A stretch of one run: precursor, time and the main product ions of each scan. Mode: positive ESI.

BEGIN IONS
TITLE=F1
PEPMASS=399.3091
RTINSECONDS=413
114.0927 5
128.9549 13
134.9986 7
135.1158 5
261.0732 7
287.0816 6
307.0907 9
397.1278 11
399.3061 100
END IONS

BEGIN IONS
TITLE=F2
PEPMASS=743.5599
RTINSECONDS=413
90.9765 7
113.0648 11
174.9540 7
175.0755 7
177.0527 9
181.0786 9
200.9532 100
226.9508 13
241.0984 8
264.9325 8
320.8642 7
336.9265 44
348.9506 9
446.8943 8
484.2598 7
702.0999 8
739.9418 10
743.5629 68
END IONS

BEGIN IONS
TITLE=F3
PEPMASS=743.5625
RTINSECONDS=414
184.0726 10
200.9525 64
201.9538 7
232.9007 6
252.8713 8
264.9322 22
292.0699 8
336.9248 45
354.2659 6
360.3344 7
388.2625 7
388.9439 8
404.9133 19
405.9210 6
592.1547 7
603.5364 10
635.1462 7
743.5608 100
END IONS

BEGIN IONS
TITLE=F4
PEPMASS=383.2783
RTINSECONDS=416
168.8931 13
184.8935 12
250.9601 13
253.8725 8
261.0328 10
304.0612 10
338.3556 9
355.2364 8
381.3315 10
381.3498 11
383.2746 100
END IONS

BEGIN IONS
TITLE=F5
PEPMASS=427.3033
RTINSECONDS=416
90.9758 100
158.9658 48
170.0318 6
226.9609 13
242.8527 11
253.8738 7
301.1392 5
320.1532 4
320.2349 6
359.1530 4
369.1558 7
379.1038 6
388.2898 5
406.3260 7
407.2319 6
425.2771 5
427.3032 90
END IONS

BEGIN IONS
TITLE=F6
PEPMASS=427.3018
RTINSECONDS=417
90.9771 62
102.0932 7
127.1105 10
158.9629 43
167.1050 10
184.8869 13
200.9506 4
202.9928 5
226.9490 15
299.0269 4
301.1372 4
315.1316 6
316.0899 5
317.1282 4
351.1743 4
358.1494 6
425.2962 9
427.3041 100
END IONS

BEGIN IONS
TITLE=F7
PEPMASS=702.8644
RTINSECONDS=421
90.9775 6
116.9923 3
117.9985 3
158.9649 32
184.8872 4
200.9516 4
225.1167 3
226.9514 100
362.9289 24
430.9104 4
521.1400 4
522.1442 5
559.1402 3
576.1204 6
637.4293 3
660.1417 9
678.1486 19
699.4846 4
END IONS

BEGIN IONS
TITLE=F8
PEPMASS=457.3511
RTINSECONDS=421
95.0828 5
135.0298 3
174.9539 3
184.8871 12
184.9816 3
185.8865 3
236.0119 6
237.0133 3
252.8781 8
344.8870 3
427.2954 6
436.2247 6
436.2845 3
437.2179 7
438.0923 3
455.2810 7
455.3314 16
457.3520 100
END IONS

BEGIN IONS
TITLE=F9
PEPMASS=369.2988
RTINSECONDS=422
83.0609 7
86.0952 20
90.9755 9
110.1069 10
111.0856 11
125.9804 12
160.9620 10
184.8895 45
210.0580 8
241.1178 10
285.0089 8
299.0564 12
307.1994 8
324.3302 9
355.2616 8
367.2843 7
367.3250 9
369.2997 100
END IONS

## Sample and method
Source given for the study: multiple bacteria species
Acquired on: maXis
Time: 72 h anaerobic incubation
Medium: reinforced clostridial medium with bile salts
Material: bacterial culture
Strain: Bacteroides sp. 4_1_36
Extract: methanol
Method: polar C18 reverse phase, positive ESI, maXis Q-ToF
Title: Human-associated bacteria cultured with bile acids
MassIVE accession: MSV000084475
